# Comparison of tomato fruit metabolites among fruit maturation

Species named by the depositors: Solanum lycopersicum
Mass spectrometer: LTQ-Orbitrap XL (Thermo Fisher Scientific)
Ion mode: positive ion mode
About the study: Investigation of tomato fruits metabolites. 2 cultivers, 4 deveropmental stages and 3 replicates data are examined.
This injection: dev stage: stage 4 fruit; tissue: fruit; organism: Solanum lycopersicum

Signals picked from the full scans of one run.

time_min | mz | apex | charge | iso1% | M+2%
55.00 | 130.050 | 1.2e6 | - | - | -
55.00 | 102.091 | 1.1e6 | - | - | -
55.18 | 130.050 | 1.5e6 | - | - | -
55.27 | 102.091 | 1.1e6 | - | - | -
55.36 | 102.091 | 1.2e6 | - | - | -
55.56 | 102.091 | 1.1e6 | - | - | -
55.91 | 130.050 | 1.3e6 | - | - | -
55.91 | 102.091 | 1.1e6 | - | - | -
56.12 | 130.050 | 1.3e6 | - | - | -
56.18 | 658.510 | 6.8e5 | 1 | 37 | 9
56.23 | 102.091 | 1.1e6 | - | - | -
56.28 | 130.050 | 1.2e6 | - | - | -
56.33 | 570.457 | 1.0e6 | 1 | 29 | 5
56.33 | 614.484 | 9.2e5 | 1 | 33 | 6
56.46 | 526.431 | 1.1e6 | 1 | 29 | 4
56.52 | 482.405 | 1.0e6 | - | - | -
56.55 | 102.091 | 1.1e6 | - | - | -
56.66 | 438.379 | 7.3e5 | 1 | 27 | 3
56.93 | 130.050 | 1.1e6 | - | - | -
57.08 | 130.050 | 1.3e6 | - | - | -
57.08 | 102.091 | 1.1e6 | - | - | -
57.31 | 130.050 | 1.3e6 | - | - | -
57.46 | 102.091 | 1.1e6 | - | - | -
57.73 | 130.050 | 1.4e6 | - | - | -
57.82 | 130.050 | 1.2e6 | - | - | -
58.21 | 102.091 | 1.1e6 | - | - | -
58.42 | 102.091 | 1.1e6 | - | - | -
58.48 | 130.050 | 1.2e6 | - | - | -
58.90 | 130.050 | 1.2e6 | - | - | -
58.93 | 102.091 | 1.3e6 | - | - | -
59.10 | 102.091 | 1.1e6 | - | - | -
59.16 | 130.050 | 1.0e6 | - | - | -
59.52 | 256.263 | 1.1e6 | 1 | 19 | 1
59.52 | 130.050 | 1.1e6 | - | - | -
59.65 | 628.499 | 6.6e5 | 1 | 33 | -
59.68 | 102.091 | 1.3e6 | - | - | -
59.68 | 130.050 | 1.2e6 | - | - | -
59.76 | 130.050 | 1.2e6 | - | - | -
59.84 | 584.473 | 7.5e5 | 1 | 31 | 6
59.87 | 102.091 | 1.1e6 | - | - | -
59.87 | 540.447 | 7.5e5 | 1 | 29 | -
59.90 | 130.050 | 1.2e6 | - | - | -
60.06 | 102.091 | 1.1e6 | - | - | -
60.09 | 496.421 | 8.0e5 | 1 | 26 | 4
60.23 | 130.050 | 1.2e6 | - | - | -
60.26 | 102.091 | 1.2e6 | - | - | -
60.26 | 452.394 | 7.5e5 | 1 | 22 | 3
60.34 | 130.050 | 1.1e6 | - | - | -
60.43 | 102.091 | 1.1e6 | - | - | -
60.55 | 102.091 | 1.1e6 | - | - | -
60.76 | 130.050 | 1.2e6 | - | - | -
60.76 | 102.091 | 1.1e6 | - | - | -
61.01 | 102.091 | 9.3e5 | - | - | -
61.20 | 282.279 | 9.1e6 | 1 | 19 | 2
61.27 | 102.091 | 1.0e6 | - | - | -
61.40 | 130.050 | 1.1e6 | - | - | -
61.53 | 102.091 | 1.2e6 | - | - | -
61.53 | 130.050 | 1.1e6 | - | - | -
61.74 | 130.050 | 1.1e6 | - | - | -
61.86 | 130.050 | 1.0e6 | - | - | -
62.07 | 102.091 | 1.1e6 | - | - | -
62.26 | 282.279 | 1.1e6 | 1 | 20 | -
62.55 | 515.421 | 6.4e5 | 1 | 33 | 6
62.66 | 130.050 | 1.1e6 | - | - | -
62.66 | 102.091 | 1.1e6 | - | - | -
62.75 | 130.050 | 1.1e6 | - | - | -
62.93 | 102.091 | 1.0e6 | - | - | -
63.05 | 130.050 | 1.0e6 | - | - | -
63.35 | 130.050 | 9.9e5 | - | - | -
63.41 | 102.091 | 1.1e6 | - | - | -
63.56 | 236.184 | 7.6e5 | - | - | -
63.62 | 130.050 | 1.0e6 | - | - | -
63.74 | 130.050 | 1.0e6 | - | - | -
63.74 | 102.091 | 1.0e6 | - | - | -
63.92 | 102.091 | 1.1e6 | - | - | -
64.01 | 102.091 | 1.0e6 | - | - | -
64.13 | 130.050 | 9.7e5 | - | - | -
64.19 | 130.050 | 9.9e5 | - | - | -
64.37 | 102.091 | 1.1e6 | - | - | -
64.55 | 102.091 | 9.6e5 | - | - | -
64.67 | 102.091 | 9.3e5 | - | - | -
64.86 | 102.091 | 9.6e5 | - | - | -
64.86 | 130.050 | 8.3e5 | - | - | -
65.07 | 102.091 | 1.0e6 | - | - | -
65.40 | 130.050 | 9.2e5 | - | - | -
65.43 | 102.091 | 1.0e6 | - | - | -
65.64 | 130.050 | 9.4e5 | - | - | -
65.67 | 102.091 | 1.1e6 | - | - | -
65.79 | 102.091 | 8.8e5 | - | - | -
65.79 | 130.050 | 8.0e5 | - | - | -
66.45 | 102.091 | 1.1e6 | - | - | -
66.60 | 130.050 | 8.6e5 | - | - | -
66.63 | 102.091 | 1.1e6 | - | - | -
66.74 | 102.091 | 1.1e6 | - | - | -
66.77 | 284.295 | 8.0e5 | 1 | 20 | 2
66.79 | 130.050 | 8.8e5 | - | - | -
67.12 | 102.091 | 9.6e5 | - | - | -
67.24 | 130.050 | 7.4e5 | - | - | -
67.42 | 130.050 | 8.6e5 | - | - | -
67.48 | 102.091 | 9.7e5 | - | - | -
67.63 | 130.050 | 8.8e5 | - | - | -
67.79 | 102.091 | 1.1e6 | - | - | -
68.00 | 130.050 | 8.0e5 | - | - | -
68.34 | 130.050 | 8.3e5 | - | - | -
68.61 | 102.091 | 9.8e5 | - | - | -
68.88 | 102.091 | 9.5e5 | - | - | -
68.88 | 130.050 | 7.8e5 | - | - | -
69.04 | 130.050 | 6.4e5 | - | - | -
69.07 | 102.091 | 9.4e5 | - | - | -
69.10 | 130.050 | 7.7e5 | - | - | -
69.43 | 102.091 | 8.0e5 | - | - | -
69.58 | 102.091 | 9.3e5 | - | - | -
69.83 | 102.091 | 9.7e5 | - | - | -
70.26 | 130.050 | 6.8e5 | - | - | -
70.29 | 102.091 | 8.9e5 | - | - | -
70.84 | 130.050 | 6.3e5 | - | - | -
70.90 | 102.091 | 9.0e5 | - | - | -
70.90 | 130.050 | 6.8e5 | - | - | -
70.99 | 130.050 | 6.1e5 | - | - | -
71.27 | 102.091 | 1.0e6 | - | - | -
71.27 | 130.050 | 6.9e5 | - | - | -
71.55 | 102.091 | 9.2e5 | - | - | -
71.86 | 130.050 | 6.2e5 | - | - | -
71.98 | 130.050 | 6.3e5 | - | - | -
72.01 | 102.091 | 9.2e5 | - | - | -
72.61 | 714.551 | 2.0e6 | 1 | 42 | 9
72.61 | 696.541 | 6.3e5 | 1 | 42 | 10
73.00 | 102.091 | 8.0e5 | - | - | -
73.25 | 714.551 | 7.5e5 | 1 | 47 | 8
73.53 | 102.091 | 8.0e5 | - | - | -
73.89 | 102.091 | 8.9e5 | - | - | -
74.10 | 338.342 | 9.9e6 | 1 | 24 | 2
74.13 | 102.091 | 7.6e5 | - | - | -
74.26 | 102.091 | 6.2e5 | - | - | -
74.31 | 102.091 | 8.0e5 | - | - | -
75.09 | 102.091 | 6.3e5 | - | - | -
75.64 | 102.091 | 6.5e5 | - | - | -
75.77 | 102.091 | 8.2e5 | - | - | -
76.06 | 102.091 | 7.2e5 | - | - | -
76.39 | 738.507 | 8.3e5 | 1 | 48 | 9
76.39 | 102.091 | 7.0e5 | - | - | -
76.61 | 792.562 | 1.8e6 | 1 | 50 | 14
76.61 | 613.482 | 8.9e5 | 1 | 48 | 12
78.04 | 102.091 | 7.0e5 | - | - | -
78.52 | 102.091 | 6.1e5 | - | - | -
79.09 | 934.646 | 7.1e5 | 1 | 53 | 13
79.38 | 794.578 | 2.2e6 | 1 | 49 | 13
79.38 | 615.498 | 9.2e5 | 1 | 45 | 9
80.78 | 741.526 | 1.5e6 | - | - | -
80.92 | 740.522 | 3.2e6 | - | - | -
82.03 | 796.593 | 2.5e6 | 1 | 50 | 13
82.06 | 617.514 | 7.4e5 | 1 | 41 | 9
84.56 | 772.593 | 6.3e5 | 1 | 44 | 12
84.86 | 798.609 | 6.5e5 | 1 | 48 | 12
88.47 | 680.480 | 7.9e5 | 1 | 43 | 10
88.47 | 663.454 | 7.2e5 | 1 | 41 | 9
90.37 | 684.203 | 7.7e5 | 1 | 44 | 26
92.53 | 236.184 | 1.1e6 | - | - | -
97.96 | 184.986 | 2.1e6 | 1 | 5 | 39
97.96 | 167.013 | 8.3e5 | 1 | 6 | -
97.96 | 112.018 | 6.5e5 | - | - | -
97.96 | 143.959 | 6.1e5 | - | - | -
97.99 | 182.985 | 1.2e6 | 1 | 7 | -
98.03 | 182.985 | 1.4e6 | 1 | 6 | -
98.06 | 158.003 | 1.0e6 | - | - | -
98.12 | 141.959 | 1.8e6 | 1 | 3 | -
98.12 | 102.091 | 9.0e5 | - | - | -
98.12 | 113.964 | 6.9e5 | 1 | 2 | -
98.12 | 122.964 | 6.1e5 | 1 | 3 | -
98.14 | 182.985 | 1.4e6 | 1 | 2 | -
98.37 | 102.091 | 9.8e5 | - | - | -
98.49 | 158.003 | 1.6e6 | - | - | -
98.61 | 102.091 | 1.1e6 | - | - | -
98.85 | 158.003 | 1.5e6 | - | - | -
98.88 | 102.091 | 1.3e6 | - | - | -
99.09 | 158.003 | 1.4e6 | - | - | -
99.12 | 102.091 | 1.2e6 | - | - | -
99.18 | 102.091 | 1.2e6 | - | - | -
99.21 | 141.959 | 7.7e5 | - | - | -
99.45 | 102.091 | 1.3e6 | - | - | -
99.51 | 102.091 | 1.0e6 | - | - | -
99.54 | 141.959 | 6.5e5 | - | - | -
99.85 | 158.003 | 8.8e5 | - | - | -
